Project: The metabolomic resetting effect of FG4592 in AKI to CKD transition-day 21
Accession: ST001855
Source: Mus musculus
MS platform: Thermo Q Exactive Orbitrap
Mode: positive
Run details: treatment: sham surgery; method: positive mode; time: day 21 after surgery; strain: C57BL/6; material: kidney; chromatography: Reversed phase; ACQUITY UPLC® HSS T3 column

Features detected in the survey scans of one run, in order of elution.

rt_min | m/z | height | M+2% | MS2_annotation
12.27 | 100.1 | 3.6e7 | - |
12.29 | 83.1 | 1.5e7 | - |
12.29 | 118.1 | 3.8e6 | - |
12.32 | 340.3 | 9.1e6 | 10 |
12.34 | 288.3 | 4.7e7 | - |
12.34 | 319.3 | 3.7e7 | - |
12.34 | 362.3 | 2.8e7 | 4 |
12.34 | 230.2 | 1.2e7 | - |
12.37 | 279.2 | 1.9e7 | - |
12.37 | 406.4 | 1.0e7 | - |
12.37 | 384.3 | 7.2e6 | - |
12.37 | 155.0 | 5.3e6 | - |
12.37 | 112.0 | 3.8e6 | 14 |
12.39 | 131.5 | 3.6e6 | - |
12.42 | 288.3 | 1.9e8 | - |
12.42 | 362.3 | 6.3e6 | - |
12.44 | 295.2 | 7.9e6 | - | C18H31O3+
12.44 | 331.2 | 4.4e6 | - |
12.46 | 288.3 | 3.9e7 | - |
12.46 | 467.3 | 3.2e7 | 5 | C30H43O4+
12.46 | 697.3 | 3.1e7 | 11 |
12.46 | 83.1 | 1.5e7 | 2 |
12.46 | 843.4 | 9.8e6 | 16 |
12.46 | 763.4 | 8.2e6 | 12 |
12.46 | 807.4 | 6.9e6 | - |
12.46 | 617.4 | 6.0e6 | 10 |
12.51 | 288.3 | 5.8e8 | - |
12.51 | 332.3 | 5.0e6 | - |
12.54 | 244.3 | 5.6e7 | 1 |
12.54 | 331.2 | 8.8e6 | - |
12.54 | 155.0 | 5.0e6 | - |
12.54 | 295.2 | 4.1e6 | - |
12.54 | 313.2 | 4.0e6 | - |
12.54 | 112.0 | 3.7e6 | - |
12.56 | 163.1 | 7.6e6 | - | C11H15O+
12.56 | 340.3 | 6.7e6 | - |
12.56 | 397.4 | 5.0e6 | 5 |
12.56 | 353.2 | 4.2e6 | 4 |
12.59 | 100.1 | 3.2e7 | - |
12.59 | 279.2 | 1.9e7 | - |
12.59 | 228.2 | 1.6e7 | - | C13H26NO2+
12.59 | 304.3 | 7.5e6 | - |
12.59 | 155.0 | 5.5e6 | - |
12.61 | 289.3 | 1.1e8 | 1 |
12.61 | 214.3 | 7.3e7 | - |
12.61 | 130.0 | 9.8e6 | - |
12.61 | 112.0 | 5.1e6 | - |
12.61 | 288.3 | 4.1e6 | - |
12.61 | 131.5 | 4.0e6 | - |
12.61 | 583.6 | 3.8e6 | - |
12.64 | 228.2 | 2.2e7 | 1 |
12.64 | 384.3 | 8.2e6 | - | C25H38NO2+
12.66 | 288.3 | 1.5e8 | - |
12.66 | 244.3 | 4.5e7 | - |
12.66 | 100.1 | 3.1e7 | - |
12.66 | 332.3 | 2.1e7 | - |
12.66 | 469.3 | 1.9e7 | 5 |
12.66 | 279.2 | 1.7e7 | - |
12.66 | 681.3 | 1.7e7 | 10 |
12.66 | 423.3 | 1.6e7 | 5 | C29H43O2+
12.66 | 827.4 | 1.3e7 | 16 |
12.66 | 451.3 | 9.8e6 | - |
12.66 | 747.4 | 9.0e6 | 11 |
12.66 | 441.3 | 7.5e6 | - |
12.66 | 305.3 | 4.5e6 | - |
12.66 | 118.1 | 3.7e6 | 26 |
12.69 | 100.1 | 3.0e7 | 7 |
12.69 | 316.3 | 6.7e6 | - |
12.71 | 149.0 | 1.6e7 | - |
12.71 | 118.1 | 3.7e6 | - |
12.74 | 279.2 | 1.7e7 | - |
12.74 | 298.3 | 6.1e6 | - |
12.74 | 297.2 | 6.0e6 | 10 |
12.76 | 286.3 | 1.6e7 | - |
12.76 | 149.0 | 1.5e7 | - |
12.76 | 83.1 | 1.4e7 | - |
12.76 | 111.0 | 1.3e7 | - |
12.79 | 279.2 | 1.6e7 | - |
12.79 | 496.3 | 1.4e7 | - |
12.79 | 293.2 | 5.0e6 | - |
12.81 | 83.1 | 1.3e7 | - |
12.81 | 155.0 | 4.2e6 | - |
12.84 | 496.3 | 7.8e7 | 5 |
12.87 | 279.2 | 1.8e7 | - |
12.87 | 518.3 | 7.7e6 | - | LPC 16:0, C24H50NO7P [M+Na]+
12.87 | 155.0 | 5.0e6 | - |
12.87 | 302.3 | 3.9e6 | - |
12.89 | 100.1 | 3.0e7 | - |
12.89 | 111.0 | 1.3e7 | 11 |
12.89 | 158.2 | 1.0e7 | - |
12.89 | 316.3 | 6.6e6 | - | C19H42NO2+
12.91 | 130.1 | 8.5e6 | - |
12.94 | 316.3 | 6.4e7 | 3 | C19H42NO2+
12.94 | 149.0 | 1.5e7 | - |
12.94 | 347.3 | 8.3e6 | - |
12.94 | 390.4 | 7.9e6 | - |
12.94 | 225.2 | 4.2e6 | - |
12.94 | 157.0 | 3.9e6 | - |
12.96 | 83.1 | 1.6e7 | - |
12.99 | 100.1 | 2.8e7 | 3 |
12.99 | 110.0 | 9.5e6 | 2 |
12.99 | 272.3 | 7.3e6 | - | C17H38NO+
13.01 | 316.3 | 9.6e7 | - |
13.01 | 279.2 | 1.6e7 | - |
13.04 | 100.1 | 2.9e7 | 3 |
13.04 | 341.3 | 2.2e7 | 2 |
13.04 | 340.3 | 1.0e7 | - |
13.09 | 316.3 | 3.1e8 | - | C19H42NO2+
13.11 | 317.3 | 3.9e7 | 1 |
13.11 | 272.3 | 2.8e7 | 2 |
13.11 | 279.2 | 1.7e7 | - |
13.11 | 149.0 | 1.4e7 | - |
13.11 | 331.2 | 6.6e6 | 7 |
13.11 | 300.3 | 5.4e6 | 28 |
13.11 | 295.2 | 5.1e6 | 13 |
13.11 | 140.0 | 4.8e6 | - |
13.14 | 353.2 | 6.1e6 | - |
13.16 | 83.1 | 1.6e7 | - |
13.16 | 130.0 | 9.8e6 | 7 |
13.16 | 155.0 | 4.5e6 | - |
13.19 | 316.3 | 2.4e8 | - |
13.19 | 242.3 | 2.9e7 | - | C16H36N+
13.19 | 111.0 | 1.7e7 | - |
13.19 | 360.3 | 9.6e6 | - |
13.19 | 226.1 | 3.8e6 | - |
13.21 | 332.3 | 6.8e6 | - | C19H42NO3+
13.21 | 362.3 | 6.7e6 | - |
13.21 | 329.2 | 6.6e6 | - | C20H29N2O2+
13.21 | 273.3 | 4.5e6 | - |
13.24 | 157.0 | 4.0e6 | - |
13.26 | 110.0 | 7.2e6 | - |
13.29 | 100.1 | 2.8e7 | - |
13.29 | 314.3 | 7.2e6 | - |
13.29 | 397.4 | 4.5e6 | - |
13.31 | 111.0 | 1.8e7 | - |
13.31 | 131.5 | 8.6e6 | - |
13.31 | 112.0 | 7.0e6 | - |
13.31 | 132.5 | 3.6e6 | 7 |
13.36 | 100.1 | 2.7e7 | - |
13.39 | 140.0 | 6.2e6 | 4 |
13.39 | 181.0 | 3.7e6 | - |
13.41 | 282.3 | 2.1e7 | - |
13.41 | 331.3 | 9.9e6 | - |
13.41 | 396.3 | 7.7e6 | - |
13.41 | 375.4 | 6.1e6 | - |
13.44 | 758.6 | 2.0e7 | - | PC 34:2, C42H80NO8P [M+H]+
13.44 | 398.2 | 9.2e6 | - |
13.44 | 448.3 | 5.1e6 | 21 | CAR 20:4, C27H45NO4 [M+H]+
13.44 | 418.4 | 4.4e6 | - |
13.46 | 398.2 | 1.5e7 | - |
13.46 | 279.2 | 1.5e7 | - |
13.46 | 283.3 | 9.9e6 | - |
13.46 | 376.3 | 8.1e6 | - |
13.46 | 393.3 | 6.2e6 | - |
13.46 | 421.3 | 5.4e6 | - |
13.49 | 522.4 | 2.2e7 | - | LPC 18:1, C26H52NO7P [M+H]+
13.51 | 256.6 | 3.9e6 | - |
13.54 | 282.3 | 8.3e7 | 2 |
13.54 | 100.1 | 2.6e7 | - |
13.54 | 331.3 | 2.2e7 | 2 |
13.54 | 313.3 | 1.5e7 | - |
13.54 | 524.4 | 1.2e7 | - |
13.54 | 255.6 | 9.4e6 | - |
13.54 | 356.4 | 9.4e6 | - |
13.54 | 415.2 | 8.6e6 | - |
13.54 | 239.2 | 5.0e6 | - |
13.54 | 400.4 | 3.9e6 | - |
13.56 | 758.6 | 2.8e7 | 16 | PC 34:2, C42H80NO8P [M+H]+
13.56 | 453.2 | 2.2e7 | 6 |
13.56 | 460.3 | 1.1e7 | - | C26H38NO6+
13.56 | 433.2 | 9.2e6 | - |
13.56 | 851.4 | 9.2e6 | - |
13.56 | 439.2 | 6.9e6 | - |
13.56 | 813.7 | 6.2e6 | 18 | SM 42:2;O2, C47H93N2O6P [M+H]+
13.56 | 119.1 | 4.9e6 | - |
13.59 | 83.1 | 1.7e7 | - |
13.59 | 332.3 | 4.3e6 | - |
13.61 | 524.4 | 1.9e7 | 8 | LPC 18:0, C26H54NO7P [M+H]+
13.61 | 256.3 | 4.0e6 | - |
13.69 | 100.1 | 2.8e7 | 7 |
13.69 | 270.3 | 5.6e6 | - | C18H40N+
13.69 | 525.4 | 4.4e6 | - |
13.71 | 284.3 | 7.5e6 | - |
13.71 | 482.3 | 5.2e6 | 4 |
13.74 | 100.1 | 2.6e7 | - |
13.74 | 111.0 | 1.4e7 | - |
13.74 | 526.3 | 5.8e6 | - |
13.79 | 111.0 | 1.5e7 | - |
13.84 | 129.1 | 4.5e6 | - |
13.87 | 440.4 | 2.6e7 | - |
13.87 | 402.4 | 9.0e6 | - |
13.87 | 415.2 | 5.4e6 | - |
13.87 | 359.4 | 4.8e6 | - |
13.87 | 437.2 | 3.8e6 | - |
13.89 | 224.0 | 3.7e6 | 23 |
13.92 | 526.3 | 2.9e7 | 5 |
13.92 | 100.1 | 2.5e7 | - |
13.92 | 118.1 | 4.4e6 | - |
13.94 | 502.3 | 1.2e7 | - |
13.94 | 195.1 | 8.3e6 | - |
13.94 | 170.1 | 3.7e6 | - |
13.97 | 174.1 | 3.3e7 | - |
13.97 | 758.6 | 2.8e7 | - | PC 34:2, C42H80NO8P [M+H]+
13.97 | 503.3 | 1.2e7 | - |
13.97 | 118.1 | 4.6e6 | 17 |
13.97 | 784.6 | 4.5e6 | 29 |
13.97 | 478.3 | 4.1e6 | - |
13.99 | 297.2 | 4.7e6 | - | C20H29N2+
13.99 | 813.7 | 3.6e6 | - |
